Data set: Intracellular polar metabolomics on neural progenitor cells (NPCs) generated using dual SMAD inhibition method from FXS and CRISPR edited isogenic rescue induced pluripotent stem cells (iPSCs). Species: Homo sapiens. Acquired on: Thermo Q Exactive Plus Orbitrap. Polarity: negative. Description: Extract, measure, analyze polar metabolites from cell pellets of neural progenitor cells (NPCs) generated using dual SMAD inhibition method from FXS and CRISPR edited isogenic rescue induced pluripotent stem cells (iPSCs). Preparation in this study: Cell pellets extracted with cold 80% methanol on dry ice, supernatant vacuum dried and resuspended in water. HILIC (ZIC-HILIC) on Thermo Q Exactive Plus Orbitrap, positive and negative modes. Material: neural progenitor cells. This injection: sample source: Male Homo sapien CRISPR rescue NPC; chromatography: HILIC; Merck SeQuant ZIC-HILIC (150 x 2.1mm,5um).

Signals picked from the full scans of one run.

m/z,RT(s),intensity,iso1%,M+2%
357.000,575,2.0e5,6,-
228.089,575,1.7e5,-,-
110.043,575,1.1e5,-,-
164.082,575,1.1e5,-,-
230.104,575,1.0e5,-,-
166.017,575,9.6e4,-,-
136.961,575,7.4e4,-,-
152.034,575,7.0e4,-,-
93.033,576,5.5e5,-,-
154.050,576,1.0e5,-,-
308.058,576,7.1e4,-,-
274.026,576,2.6e5,-,-
72.992,577,7.4e5,-,-
308.992,577,5.9e5,14,-
158.924,577,5.3e5,-,-
238.977,577,2.9e5,3,-
118.950,577,1.6e5,-,-
280.036,577,1.4e5,-,-
196.950,577,1.2e5,-,-
319.037,577,9.9e4,-,-
97.181,577,9.9e4,-,-
414.846,579,4.9e5,-,-
386.970,579,4.8e5,17,5
290.982,579,3.6e5,8,3
230.991,579,1.9e5,-,-
189.003,579,1.6e5,-,-
229.522,579,1.3e5,-,-
72.016,579,1.1e5,-,-
96.976,580,3.5e5,-,-
133.003,580,2.6e5,-,-
117.007,580,2.1e5,-,-
132.993,580,1.3e5,-,-
390.901,580,8.4e4,-,-
82.028,582,7.5e5,-,-
186.078,582,5.9e5,-,-
175.062,582,5.8e5,-,-
292.924,582,5.4e5,-,-
147.067,582,4.9e5,-,-
82.040,582,4.8e5,-,-
95.024,582,4.7e5,-,-
162.066,582,4.7e5,-,-
125.035,582,3.9e5,-,-
177.077,582,3.7e5,-,-
173.082,582,3.4e5,-,-
317.058,582,3.1e5,8,4
216.928,582,2.9e5,-,-
213.089,582,2.6e5,-,-
512.823,582,2.4e5,15,-
96.965,582,2.4e5,-,-
210.078,582,2.3e5,-,-
139.050,582,2.2e5,-,-
185.082,582,2.1e5,-,-
119.060,582,2.1e5,-,-
120.019,582,2.0e5,-,-
196.062,582,2.0e5,-,-
183.067,582,1.9e5,-,-
96.055,582,1.8e5,-,-
178.061,582,1.8e5,-,-
205.072,582,1.7e5,-,-
212.093,582,1.6e5,-,-
164.082,582,1.6e5,-,-
169.051,582,1.6e5,-,-
89.013,582,1.6e5,-,-
176.046,582,1.6e5,-,-
203.093,582,1.4e5,-,-
118.003,582,1.2e5,-,-
151.061,582,1.2e5,-,-
177.041,582,1.2e5,-,-
203.057,582,1.1e5,-,-
169.993,582,9.7e4,-,-
170.046,582,9.3e4,-,-
185.046,582,9.3e4,-,-
244.084,582,9.2e4,-,-
232.084,582,8.6e4,-,-
217.073,582,7.9e4,-,-
222.078,582,7.6e4,-,-
115.029,582,7.4e4,-,-
266.116,582,7.4e4,-,-
269.116,582,7.3e4,-,-
130.040,583,7.9e5,-,-
90.008,583,7.5e5,-,-
133.051,583,7.2e5,-,-
75.007,583,7.1e5,-,-
105.045,583,6.8e5,-,-
108.019,583,6.7e5,-,-
81.044,583,5.9e5,-,-
150.066,583,5.8e5,-,-
93.008,583,5.8e5,-,-
124.050,583,5.5e5,-,-
189.077,583,4.9e5,-,-
110.035,583,4.7e5,-,-
149.046,583,4.4e5,-,-
160.051,583,4.1e5,-,-
172.062,583,4.1e5,-,-
187.062,583,3.9e5,-,-
146.035,583,3.8e5,-,-
144.056,583,3.7e5,-,-
137.035,583,3.5e5,-,-
146.071,583,3.5e5,-,-
119.024,583,3.4e5,-,-
198.078,583,3.3e5,-,-
99.019,583,3.3e5,-,-
116.024,583,3.2e5,-,-
216.088,583,3.1e5,-,-
164.046,583,3.1e5,-,-
86.023,583,3.0e5,-,-
173.046,583,2.9e5,-,-
133.039,583,2.7e5,-,-
138.066,583,2.7e5,-,-
158.046,583,2.6e5,-,-
152.046,583,2.5e5,-,-
97.039,583,2.4e5,-,-
123.019,583,2.4e5,-,-
135.055,583,2.4e5,-,-
214.073,583,2.4e5,-,-
188.057,583,2.3e5,-,-
96.971,583,2.2e5,-,-
190.073,583,2.2e5,-,-
201.078,583,2.1e5,-,-
200.094,583,2.0e5,-,-
150.030,583,2.0e5,-,-
111.055,583,1.9e5,-,-
174.067,583,1.9e5,-,-
160.062,583,1.9e5,-,-
225.089,583,1.9e5,-,-
193.072,583,1.8e5,-,-
114.018,583,1.7e5,-,-
108.055,583,1.7e5,-,-
200.057,583,1.5e5,-,-
158.035,583,1.5e5,-,-
115.014,583,1.5e5,-,-
199.073,583,1.5e5,-,-
156.056,583,1.5e5,-,-
314.906,583,1.4e5,-,-
144.019,583,1.3e5,-,-
113.034,583,1.3e5,-,-
165.077,583,1.3e5,-,-
176.082,583,1.3e5,-,-
242.105,583,1.2e5,-,-
199.062,583,1.2e5,-,-
158.071,583,1.1e5,-,-
252.100,583,9.4e4,-,-
227.105,583,9.0e4,-,-
239.069,583,7.9e4,-,-
234.099,583,7.9e4,-,-
212.057,583,7.8e4,-,-
141.066,583,7.3e4,-,-
152.985,585,3.1e5,-,-
436.103,585,2.3e5,16,5
196.894,585,2.1e5,-,-
462.048,585,1.2e5,17,-
198.917,585,9.3e4,-,-
452.098,585,9.0e4,18,-
266.968,586,3.7e5,-,-
387.118,586,3.1e5,14,-
150.979,586,1.9e5,-,-
459.174,586,1.4e5,-,-
182.996,586,1.2e5,-,-
436.828,586,7.6e4,-,-
102.026,586,7.1e4,-,-
254.937,586,2.1e5,-,-
297.153,586,1.6e5,-,-
339.200,586,1.6e5,21,-
80.964,587,8.1e5,-,-
325.184,587,3.6e5,-,-
423.162,587,1.3e5,34,-
409.146,587,1.2e5,-,-
474.813,587,1.0e5,-,-
144.066,587,9.4e4,-,-
183.974,587,9.1e4,-,-
135.944,589,7.6e5,18,42
289.033,589,4.8e5,8,3
122.975,589,2.6e5,-,-
272.948,589,2.4e5,-,-
536.041,589,1.4e5,-,-
136.961,589,9.7e4,-,-
138.970,589,7.2e4,-,-
196.976,590,3.0e5,-,-
394.846,590,2.4e5,11,6
100.984,590,9.6e4,-,-
106.980,590,8.3e4,-,-
94.976,590,8.0e4,-,-
377.013,590,7.1e4,-,-
91.029,592,7.1e5,-,-
152.001,592,6.4e5,-,-
149.008,592,5.8e5,-,-
96.976,592,4.5e5,-,-
152.926,592,1.7e5,-,-
255.100,592,1.4e5,-,-
203.067,592,1.4e5,-,-
166.017,592,1.4e5,-,-
110.975,592,1.0e5,-,-
148.062,592,9.2e4,-,-
240.089,592,8.3e4,-,-
267.066,592,7.7e4,-,-
253.084,592,7.2e4,-,-
96.938,592,7.1e4,-,-
535.038,592,8.0e5,-,-
346.948,593,8.9e4,-,-
274.141,593,7.7e4,-,-
158.126,593,7.0e4,-,-
328.937,595,2.3e5,16,-
146.024,595,9.3e4,-,-
625.934,595,3.7e5,26,-
263.475,596,7.0e5,-,-
90.970,596,4.7e5,-,-
90.984,596,1.7e5,-,-
282.522,596,1.5e5,32,-
114.027,596,9.0e4,-,-
643.026,597,2.0e5,24,-
546.504,597,1.1e5,80,-
346.056,597,7.9e4,-,-
124.006,597,7.8e4,-,-
545.969,598,4.7e5,24,14
516.973,598,1.1e5,45,-
392.903,598,8.2e4,-,-
282.020,599,8.0e5,-,-
323.029,599,3.2e5,-,-
214.035,599,2.2e5,-,-
74.992,599,1.6e5,-,-
96.965,599,1.5e5,-,-
264.474,599,1.3e5,-,-
219.014,599,1.2e5,-,-
232.046,599,8.9e4,-,-
263.976,599,1.8e5,-,-
326.934,599,1.2e5,-,-
587.030,599,8.5e4,-,-
505.957,599,7.7e4,-,-
189.051,600,2.7e5,-,-
871.079,600,1.5e5,-,-
427.026,600,1.1e5,-,-
154.959,600,7.1e4,-,-
154.086,600,7.0e4,-,-
97.181,600,7.0e4,-,-
418.093,600,3.6e5,17,-
565.955,600,9.6e4,-,-
316.954,600,8.3e4,-,-
484.042,600,7.0e4,-,-
729.173,602,4.2e5,23,-
289.115,602,3.6e5,20,-
143.045,602,3.5e5,-,-
210.088,602,1.4e5,-,-
446.021,602,1.2e5,62,-
135.540,602,1.2e5,-,-
363.860,602,1.1e5,-,-
160.043,602,1.0e5,-,-
386.052,602,9.7e4,-,-
144.066,602,9.6e4,-,-
175.024,602,9.2e4,-,-
179.045,602,9.1e4,-,-
396.054,602,8.1e4,-,-
157.013,602,7.2e4,-,-
176.943,602,7.1e4,-,-
346.072,602,1.1e5,-,-
563.982,602,7.0e4,-,-
108.019,603,4.0e5,-,-
254.078,603,3.8e5,-,-
534.080,603,2.5e5,16,-
162.066,603,2.4e5,-,-
317.099,603,2.3e5,15,-
320.093,603,2.0e5,-,-
177.077,603,1.9e5,-,-
160.051,603,1.8e5,-,-
144.056,603,1.5e5,-,-
146.035,603,1.5e5,-,-
116.024,603,1.5e5,-,-
150.030,603,1.4e5,-,-
158.046,603,1.4e5,-,-
133.040,603,1.4e5,-,-
173.082,603,1.4e5,-,-
152.046,603,1.4e5,-,-
173.046,603,1.4e5,-,-
210.078,603,1.3e5,-,-
96.055,603,1.3e5,-,-
213.089,603,1.2e5,-,-
188.057,603,1.2e5,-,-
190.073,603,1.2e5,-,-
164.046,603,1.1e5,-,-
183.067,603,9.9e4,-,-
174.066,603,9.5e4,-,-
196.062,603,9.2e4,-,-
134.071,603,9.1e4,-,-
228.099,603,9.1e4,-,-
108.055,603,8.7e4,-,-
110.043,603,8.7e4,-,-
148.062,603,8.6e4,-,-
139.039,603,8.4e4,-,-
211.073,603,7.7e4,-,-
158.081,603,7.6e4,-,-
504.016,603,6.4e5,-,-
386.064,603,4.8e5,-,-
536.069,603,3.0e5,15,-
364.113,603,1.7e5,-,-
406.039,603,9.9e4,-,-
364.148,603,9.3e4,-,-
402.028,603,9.3e4,-,-
364.010,603,7.6e4,-,-
352.082,603,7.2e4,-,-
246.062,604,1.8e5,-,-
198.078,604,1.5e5,-,-
96.044,604,1.1e5,-,-
108.038,604,1.1e5,-,-
134.041,604,1.1e5,-,-
178.061,604,9.8e4,-,-
246.968,604,9.5e4,-,-
123.019,604,9.3e4,-,-
176.057,604,8.6e4,-,-
411.554,604,8.3e4,-,-
89.013,604,7.2e4,-,-
88.039,606,6.5e5,-,-
550.076,606,2.6e5,14,-
165.066,606,1.5e5,-,-
201.078,606,1.0e5,-,-
505.018,606,9.6e4,-,-
332.980,606,7.5e4,-,-
262.963,606,3.5e5,-,-
254.991,606,1.6e5,-,-
209.056,607,7.0e5,-,-
301.050,607,2.6e5,17,-
319.044,607,2.6e5,-,-
217.028,607,1.4e5,-,-
296.959,607,1.1e5,-,-
314.969,607,9.8e4,-,-
624.112,608,8.1e4,-,-
96.976,609,3.9e5,-,-
241.012,609,1.7e5,-,-
127.003,609,7.3e4,-,-
528.046,609,8.1e4,-,-
96.008,610,4.3e5,-,-
187.062,610,2.2e5,-,-
149.046,610,2.0e5,-,-
545.103,610,1.5e5,-,-
99.044,610,1.2e5,-,-
138.019,610,7.9e4,-,-
154.086,610,7.8e4,-,-
742.069,612,1.8e5,28,-
349.054,612,1.0e5,-,-
357.000,612,9.1e4,-,-
165.018,612,6.9e4,-,-
192.087,612,6.9e4,-,-
303.098,612,1.5e5,-,-
569.239,612,1.1e5,-,-
620.020,612,8.3e4,-,-
107.035,613,7.3e5,15,-
95.979,613,6.3e5,-,-
563.114,613,4.3e5,20,9
151.037,613,2.7e5,-,-
643.291,613,1.8e5,38,-
182.045,613,1.1e5,-,-
186.989,613,9.5e4,-,-
629.276,613,4.7e5,-,-
608.178,613,1.7e5,23,-
146.045,614,7.9e5,-,-
118.997,614,6.6e5,-,-
130.032,614,3.2e5,-,-
425.006,614,2.8e5,-,-
459.066,614,2.0e5,15,-
345.040,614,1.6e5,-,-
241.083,614,1.3e5,-,-
325.065,614,1.1e5,-,-
479.038,614,1.0e5,-,-
143.070,614,9.7e4,-,-
75.771,614,9.0e4,-,-
114.027,614,8.5e4,-,-
176.057,614,7.2e4,-,-
520.994,615,1.5e5,-,-
456.093,615,9.1e4,-,-
607.175,616,5.8e5,-,-
615.260,616,4.7e5,28,-
601.244,616,2.1e5,28,-
154.974,616,1.8e5,-,-
539.005,616,1.5e5,25,-
630.279,616,1.5e5,-,-
540.993,616,1.5e5,-,-
381.061,616,1.3e5,-,-
513.022,616,1.1e5,-,-
502.984,616,2.5e5,-,-
226.035,616,1.5e5,-,-
306.091,616,9.1e4,-,-
462.030,617,2.3e5,-,-
162.955,617,1.6e5,-,-
370.979,617,1.3e5,-,-
275.089,617,8.6e4,-,-
156.029,617,8.1e4,-,-
471.066,618,8.8e4,-,-
137.939,619,4.0e5,-,-
200.056,619,1.6e5,-,-
191.093,619,1.0e5,-,-
146.054,619,8.7e4,-,-
282.963,619,8.4e4,-,-
164.082,619,7.6e4,-,-
507.140,619,8.0e4,-,-
402.011,620,1.6e5,-,-
164.950,620,8.9e4,-,-
306.908,622,3.2e5,-,-
150.011,622,1.9e5,-,-
103.002,622,1.0e5,-,-
130.035,622,9.2e4,-,-
92.974,622,7.9e4,-,-
118.050,622,7.4e4,-,-
